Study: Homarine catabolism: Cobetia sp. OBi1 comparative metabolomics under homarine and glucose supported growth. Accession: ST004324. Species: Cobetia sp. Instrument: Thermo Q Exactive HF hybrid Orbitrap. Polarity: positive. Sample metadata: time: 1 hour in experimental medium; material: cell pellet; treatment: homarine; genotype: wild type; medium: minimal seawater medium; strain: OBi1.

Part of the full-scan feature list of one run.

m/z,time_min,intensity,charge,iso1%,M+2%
94.066,5.69,7.1e7,1,7,-
368.161,5.69,3.0e5,-,-,-
349.143,5.69,2.3e5,-,-,-
549.198,5.69,1.5e5,-,-,-
138.055,5.71,1.0e9,1,8,-
275.103,5.71,1.2e8,1,15,1
141.074,5.71,1.2e7,1,7,-
231.113,5.71,5.1e6,-,-,-
187.123,5.71,4.0e6,1,13,-
142.080,5.71,3.8e6,-,-,-
97.084,5.71,8.5e5,-,-,-
412.150,5.71,7.5e5,-,-,-
211.144,5.71,2.4e5,-,-,-
139.052,5.72,3.9e6,-,-,-
96.045,5.72,2.0e6,-,-,-
78.035,5.72,6.5e5,-,-,-
120.064,5.72,3.1e5,-,-,-
197.105,5.72,2.9e5,-,-,-
227.038,5.72,2.3e5,-,-,-
137.969,5.75,5.1e5,-,-,-
138.140,5.75,3.9e5,-,-,-
78.035,5.77,5.6e5,-,-,-
138.175,5.77,5.4e5,-,-,-
137.936,5.77,4.4e5,-,-,-
143.084,5.77,3.3e5,-,-,-
138.474,5.80,2.8e5,-,-,-
137.638,5.82,3.0e5,-,-,-
140.055,5.82,2.4e5,-,-,-
95.072,5.83,1.3e5,-,-,-
84.058,5.83,1.3e5,-,-,-
196.108,5.85,2.0e7,1,10,-
138.100,5.85,2.6e5,-,-,-
138.205,5.86,1.6e5,-,-,-
110.060,5.88,6.6e5,-,-,-
97.048,5.88,1.1e5,-,-,-
298.088,5.89,1.7e5,-,-,-
96.045,5.92,1.2e6,-,-,-
80.050,5.95,2.4e5,-,-,-
308.160,5.97,1.4e5,-,-,-
183.113,5.97,1.1e5,-,-,-
313.058,5.97,1.0e5,-,-,-
140.055,5.98,1.4e5,-,-,-
138.097,6.01,1.2e5,-,-,-
138.117,6.03,9.2e4,-,-,-
137.937,6.09,1.4e5,-,-,-
116.107,6.09,1.2e5,-,-,-
138.176,6.09,1.2e5,-,-,-
111.092,6.18,3.3e5,-,-,-
274.274,6.18,1.4e5,-,-,-
122.097,6.18,9.2e4,-,-,-
131.118,6.19,2.4e5,-,-,-
233.915,6.19,2.1e5,1,9,-
136.062,6.19,1.4e5,-,-,-
112.076,6.21,1.0e5,-,-,-
353.936,6.24,2.5e5,-,-,-
296.046,6.26,8.1e5,-,-,-
341.104,6.26,2.1e5,-,-,-
235.913,6.26,1.8e5,-,-,-
95.024,6.26,9.7e4,-,-,-
268.104,6.26,9.1e4,-,-,-
161.092,6.27,1.4e5,-,-,-
355.934,6.27,1.2e5,-,-,-
96.081,6.29,2.4e5,-,-,-
157.134,6.30,1.6e5,-,-,-
239.139,6.40,1.5e5,-,-,-
137.046,6.43,8.5e6,-,-,-
118.123,6.45,1.4e5,-,-,-
182.104,6.48,8.7e5,1,8,-
159.028,6.48,5.5e5,1,6,-
240.109,6.49,9.7e4,1,13,-
149.014,6.54,9.4e4,-,-,-
132.102,6.65,6.2e5,1,8,-
144.982,6.71,1.7e6,-,-,-
146.980,6.71,7.3e5,-,-,-
228.098,6.71,1.9e5,-,-,-
114.111,6.71,9.5e4,-,-,-
153.077,6.96,1.1e6,1,6,1
150.058,6.96,3.7e5,1,7,5
127.073,6.96,1.2e5,-,-,-
136.051,6.97,2.4e5,-,-,-
118.052,6.99,1.6e5,-,-,-
98.072,7.04,9.6e4,-,-,-
72.081,7.07,5.0e5,-,-,-
70.066,7.07,3.1e5,1,5,-
112.051,7.09,2.1e6,1,4,1
233.090,7.09,8.7e5,1,5,-
228.092,7.09,2.8e5,1,7,-
117.049,7.11,1.1e7,1,2,2
116.052,7.11,2.4e5,-,-,-
139.030,7.11,2.4e5,-,-,-
113.108,7.14,1.4e6,-,-,-
133.099,7.14,5.9e5,1,7,-
111.092,7.16,3.5e5,-,-,-
115.123,7.16,2.9e5,-,-,-
87.094,7.16,2.2e5,1,6,-
86.097,7.16,1.4e5,1,9,10
106.087,7.17,1.9e5,-,-,-
403.121,7.17,9.0e4,-,-,-
89.108,7.22,1.9e5,-,-,-
87.092,7.25,2.8e5,-,-,-
234.077,7.25,2.5e5,1,10,-
309.041,7.25,2.0e5,-,-,-
105.043,7.25,1.1e5,-,-,-
104.071,7.27,1.6e6,1,5,-
88.076,7.27,1.5e6,-,-,-
165.988,7.27,9.9e4,-,-,-
194.118,7.27,9.3e4,-,-,-
62.061,7.30,4.8e5,-,-,-
100.937,7.30,9.0e4,-,-,-
119.992,7.32,1.7e5,-,-,-
181.011,7.33,5.7e7,1,3,-
180.008,7.33,9.9e5,-,-,-
171.113,7.33,8.7e5,-,-,-
258.181,7.33,1.6e5,1,17,-
64.016,7.35,2.4e5,-,-,-
60.064,7.35,1.7e5,1,4,25
115.948,7.36,1.2e5,-,-,-
171.092,7.36,1.1e5,-,-,-
60.045,7.36,1.0e5,-,-,-
190.107,7.38,2.7e5,1,10,-
284.197,7.39,1.0e5,-,-,-
205.097,7.46,4.5e5,1,13,-
123.097,7.47,9.2e5,-,-,-
123.103,7.47,3.1e5,-,-,-
182.153,7.47,2.3e5,-,-,-
124.100,7.49,3.7e7,-,-,-
126.104,7.49,1.7e5,-,-,-
188.071,7.50,3.3e5,-,-,-
130.159,7.52,2.1e5,-,-,-
152.057,7.63,2.3e5,-,-,-
268.104,7.63,9.5e4,1,14,-
112.062,7.79,2.1e5,-,-,-
118.065,7.80,5.0e5,-,-,-
139.143,7.80,2.4e5,-,-,-
85.077,7.80,1.1e5,-,-,-
175.108,7.93,7.0e5,1,7,-
144.066,7.93,1.5e5,-,-,-
87.092,7.94,2.5e5,-,-,-
96.081,8.03,1.8e5,-,-,-
139.123,8.07,2.7e5,-,-,-
487.178,8.22,3.6e5,1,19,4
266.075,8.22,3.2e5,1,9,-
112.051,8.24,4.0e6,1,4,-
244.093,8.24,2.2e6,1,10,1
157.097,8.24,6.6e5,1,8,-
118.086,8.31,3.5e6,-,-,-
367.094,8.32,3.0e5,-,-,-
398.140,8.32,1.4e5,1,15,-
122.081,8.42,1.2e6,1,4,1
126.137,8.42,6.1e5,1,6,-
177.036,8.42,4.7e5,1,5,-
276.196,8.42,1.3e5,-,-,-
149.023,8.42,1.3e5,-,-,-
174.039,8.42,1.0e5,-,-,-
197.115,8.42,9.1e4,-,-,-
155.054,8.44,1.1e7,1,4,-
152.057,8.44,2.6e6,1,5,8
157.042,8.44,4.7e5,1,5,-
200.112,8.44,3.8e5,1,7,-
80.132,8.44,1.4e5,-,-,-
156.038,8.44,1.2e5,-,-,-
156.051,8.44,1.0e5,-,-,-
138.028,8.44,1.0e5,-,-,-
250.988,8.54,1.0e6,-,-,-
194.085,8.54,1.5e5,-,-,-
268.014,8.54,1.5e5,-,-,-
144.077,8.54,1.4e5,-,-,-
265.004,8.54,1.4e5,-,-,-
292.014,8.54,1.0e5,-,-,-
166.072,8.56,1.1e6,1,6,-
112.062,8.64,1.2e5,-,-,-
130.086,8.69,2.6e6,1,7,1
84.081,8.71,3.3e5,1,7,3
182.190,8.73,2.0e5,-,-,-
167.154,8.86,9.5e4,-,-,-
127.050,8.99,5.6e5,1,6,-
212.095,9.02,2.9e6,1,7,-
124.118,9.02,1.3e5,1,14,-
116.071,9.04,1.3e6,1,5,-
122.108,9.06,6.4e5,-,-,-
121.102,9.06,1.7e5,-,-,-
123.115,9.09,2.8e6,1,5,1
77.110,9.10,1.6e5,1,6,-
157.042,9.15,1.1e6,1,5,-
284.099,9.17,1.7e6,1,10,1
152.057,9.17,1.5e6,1,5,-
289.084,9.17,1.3e6,1,12,1
644.327,9.17,1.3e5,1,27,-
643.324,9.23,4.3e5,-,-,-
322.166,9.23,1.4e5,1,7,-
182.081,9.25,3.4e5,-,-,-
118.065,9.34,4.8e5,-,-,-
206.102,9.36,1.5e5,-,-,-
144.065,9.40,1.6e7,1,7,1
130.050,9.40,2.5e6,1,6,-
171.076,9.40,2.9e5,-,-,-
60.058,9.40,1.4e5,-,-,-
239.069,9.40,1.0e5,-,-,-
98.060,9.42,3.7e5,-,-,-
71.038,9.42,1.2e5,-,-,-
115.087,9.43,1.8e6,1,6,-
183.074,9.43,2.7e5,-,-,-
161.092,9.45,7.2e7,1,7,1
84.045,9.45,2.1e6,1,6,-
162.090,9.45,5.5e5,-,-,-
97.076,9.46,3.6e6,1,5,-
713.566,9.46,1.3e5,-,-,-
142.955,9.46,1.1e5,-,-,-
98.084,9.46,1.1e5,-,-,-
143.527,9.48,2.5e5,-,-,-
101.071,9.48,2.0e5,-,-,-
88.064,9.48,1.8e5,-,-,-
143.081,9.49,2.3e8,1,7,-
142.638,9.49,2.5e5,-,-,-
68.050,9.49,1.4e5,-,-,-
144.079,9.51,1.6e6,1,9,-
98.084,9.51,1.1e5,-,-,-
714.565,9.51,9.9e4,-,-,-
60.045,9.53,4.0e5,1,8,-
143.207,9.53,1.2e5,-,-,-
660.063,9.53,1.1e5,-,-,-
395.047,9.59,1.3e5,-,-,-
707.076,9.60,8.5e5,1,10,-
720.056,9.65,1.2e5,-,-,-
256.081,9.67,7.8e5,1,12,2
124.039,9.70,5.2e5,1,8,-
499.057,9.72,2.1e5,-,-,-
549.065,9.72,1.6e5,-,-,-
342.044,9.73,3.7e5,-,-,-
417.555,9.73,1.6e5,-,-,-
604.064,9.73,1.4e5,-,-,-
338.050,9.75,1.2e6,-,-,-
336.053,9.75,5.6e5,-,-,-
391.053,9.75,2.5e5,-,-,-
203.103,9.75,2.3e5,1,13,-
393.050,9.76,2.6e5,-,-,-
554.057,9.78,1.0e6,-,-,-
551.062,9.78,7.6e5,-,-,-
337.051,9.78,1.3e5,-,-,-
312.547,9.78,1.2e5,-,-,-
365.550,9.78,1.2e5,-,-,-
552.559,9.78,1.1e5,-,-,-
421.549,9.78,9.1e4,1,40,23
366.549,9.78,9.0e4,-,-,-
419.552,9.80,1.8e5,-,-,-
553.558,9.80,1.0e5,-,-,-
446.054,9.81,5.1e5,1,34,61
550.063,9.81,4.5e5,-,-,-
444.056,9.81,4.4e5,1,45,-
606.062,9.81,2.8e5,-,-,-
285.047,9.81,2.6e5,-,-,-
160.133,9.81,2.2e5,1,9,-
418.553,9.81,1.9e5,-,-,-
283.050,9.81,1.7e5,-,-,-
501.054,9.81,1.7e5,1,8,49
420.550,9.81,1.6e5,-,-,-
872.076,9.81,1.5e5,-,-,-
442.059,9.81,1.3e5,-,-,-
723.052,9.81,1.3e5,-,-,-
389.056,9.81,1.1e5,-,-,-
311.548,9.81,1.1e5,-,-,-
450.048,9.81,1.1e5,-,-,-
603.065,9.81,1.1e5,-,-,-
341.045,9.81,1.0e5,-,-,-
871.078,9.81,9.8e4,-,-,-
344.041,9.81,9.2e4,-,-,-
713.067,9.83,8.6e6,1,14,81
711.070,9.83,7.2e6,1,15,-
717.061,9.83,4.0e6,1,8,42
709.073,9.83,3.7e6,1,13,-
552.060,9.83,1.2e6,-,-,-
553.059,9.83,1.2e6,-,-,-
340.047,9.83,9.4e5,-,-,-
177.043,9.83,8.7e5,-,-,-
179.040,9.83,8.5e5,-,-,-
555.056,9.83,5.8e5,1,56,25
721.055,9.83,5.0e5,-,-,-
607.060,9.83,2.9e5,1,59,44
605.063,9.83,2.9e5,-,-,-
181.038,9.83,2.9e5,-,-,-
339.048,9.83,2.4e5,-,-,-
287.044,9.83,1.8e5,-,-,-
497.060,9.83,1.8e5,-,-,-
146.118,9.83,1.6e5,1,8,-
873.075,9.83,1.6e5,1,87,63
364.552,9.83,1.1e5,-,-,-
819.073,9.83,9.3e4,-,-,-
102.128,9.89,1.3e5,-,-,-
140.011,9.89,1.3e5,-,-,-
60.058,9.89,1.0e5,-,-,-
173.092,9.91,2.1e5,-,-,-
247.058,9.92,1.1e6,1,7,-
98.985,9.92,1.5e5,-,-,-
60.064,9.96,4.4e5,-,-,-
162.076,9.99,1.3e8,1,7,1
98.060,9.99,1.7e7,1,5,-
144.065,9.99,1.0e7,1,6,1
116.071,9.99,5.2e6,1,5,-
131.034,9.99,1.1e5,-,-,-
163.073,10.00,5.0e5,-,-,-
185.092,10.00,3.8e5,-,-,-
344.091,10.00,1.6e5,1,19,-
269.040,10.00,1.6e5,-,-,-
161.541,10.00,1.2e5,-,-,-
184.058,10.02,6.9e5,1,8,-
323.145,10.02,2.7e5,1,11,-
367.109,10.02,2.1e5,-,-,-
373.164,10.02,1.5e5,-,-,-
265.003,10.02,1.3e5,-,-,-
162.613,10.02,1.1e5,-,-,-
292.014,10.02,1.1e5,-,-,-
345.127,10.02,9.7e4,-,-,-
166.047,10.02,9.5e4,-,-,-
389.091,10.02,9.4e4,-,-,-
220.129,10.03,3.8e5,1,10,-
457.114,10.03,1.0e5,-,-,-
412.056,10.03,9.8e4,-,-,-
528.179,10.03,9.5e4,-,-,-
240.053,10.05,2.7e5,-,-,-
206.040,10.05,2.4e5,1,9,-
367.094,10.08,5.4e5,1,7,-
353.936,10.09,1.4e5,-,-,-
120.066,10.15,9.7e5,1,4,-
102.055,10.15,1.2e5,1,6,-
80.948,10.16,1.0e5,-,-,-
812.140,10.23,1.2e5,1,28,14
138.055,10.25,1.7e7,1,8,-
196.108,10.25,5.0e5,-,-,-
72.081,10.25,2.5e5,-,-,-
174.011,10.25,1.3e5,-,-,-
130.047,10.26,8.3e5,1,2,5
152.029,10.28,1.5e5,-,-,-
146.081,10.32,5.6e5,1,7,-
234.077,10.33,2.2e5,-,-,-
132.102,10.42,2.2e5,1,7,-
261.108,10.44,2.3e5,-,-,-
346.197,10.51,3.3e6,1,16,2
128.954,10.51,9.6e4,-,-,-
157.074,10.58,1.9e6,1,6,-
111.069,10.58,5.4e5,1,6,-
296.046,10.58,4.1e5,1,4,-
156.077,10.58,2.9e5,-,-,-
313.050,10.58,2.2e5,1,9,-
581.131,10.59,1.4e5,1,18,-
352.117,10.59,1.3e5,-,-,-
110.072,10.59,1.1e5,-,-,-
502.157,10.59,1.1e5,1,18,-
307.042,10.63,7.1e5,1,10,30
263.070,10.63,1.2e5,-,-,-
293.073,10.65,1.7e5,-,-,-
261.144,10.65,9.7e4,-,-,-
315.148,10.69,1.9e5,1,25,-
330.139,10.69,1.5e5,-,-,-
131.082,10.71,3.1e6,1,5,1
358.134,10.71,7.8e5,1,14,-
90.055,10.72,2.8e6,1,4,1
364.090,10.72,2.3e5,1,14,-
88.040,10.72,1.9e5,-,-,-
213.098,10.72,1.6e5,-,-,-
194.085,10.72,1.5e5,-,-,-
134.081,10.72,1.4e5,-,-,-
93.074,10.74,5.7e6,1,3,-
554.193,10.74,3.6e5,1,21,5
204.087,10.74,2.0e5,1,9,-
286.113,10.75,3.3e7,1,10,2
314.144,10.75,1.7e6,-,-,-
361.153,10.75,1.6e6,1,13,3
88.076,10.75,1.2e6,-,-,-
85.029,10.75,1.1e6,1,6,-
97.029,10.75,8.3e5,1,6,-
269.087,10.75,5.9e5,1,8,2
145.049,10.75,5.6e5,1,6,-
127.039,10.75,4.2e5,-,-,-
290.134,10.75,4.1e5,1,15,-
109.029,10.75,2.8e5,1,9,-
180.087,10.75,2.1e5,1,6,-
163.060,10.75,1.8e5,-,-,-
190.107,10.75,1.5e5,1,15,-
134.100,10.75,1.2e5,1,15,-
60.058,10.75,1.1e5,-,-,-
99.044,10.75,1.0e5,-,-,-
138.055,10.77,3.9e7,1,8,-
161.092,10.77,1.6e6,1,6,-
143.081,10.77,1.4e6,1,7,-
196.108,10.77,1.3e6,-,-,-
162.076,10.77,1.3e6,1,6,-
144.065,10.77,4.7e5,1,7,-
141.074,10.77,4.4e5,-,-,-
101.071,10.77,1.9e5,1,6,-
106.087,10.77,1.8e5,-,-,-
98.072,10.77,1.7e5,-,-,-
372.150,10.77,1.5e5,1,14,-
136.062,10.77,1.3e5,-,-,-
124.100,10.77,1.3e5,-,-,-
139.052,10.77,1.2e5,-,-,-
112.087,10.77,9.9e4,-,-,-
102.055,10.80,9.0e4,-,-,-
130.050,10.82,1.1e6,1,6,-
171.076,10.82,1.1e5,-,-,-
147.076,10.83,1.8e6,1,5,-
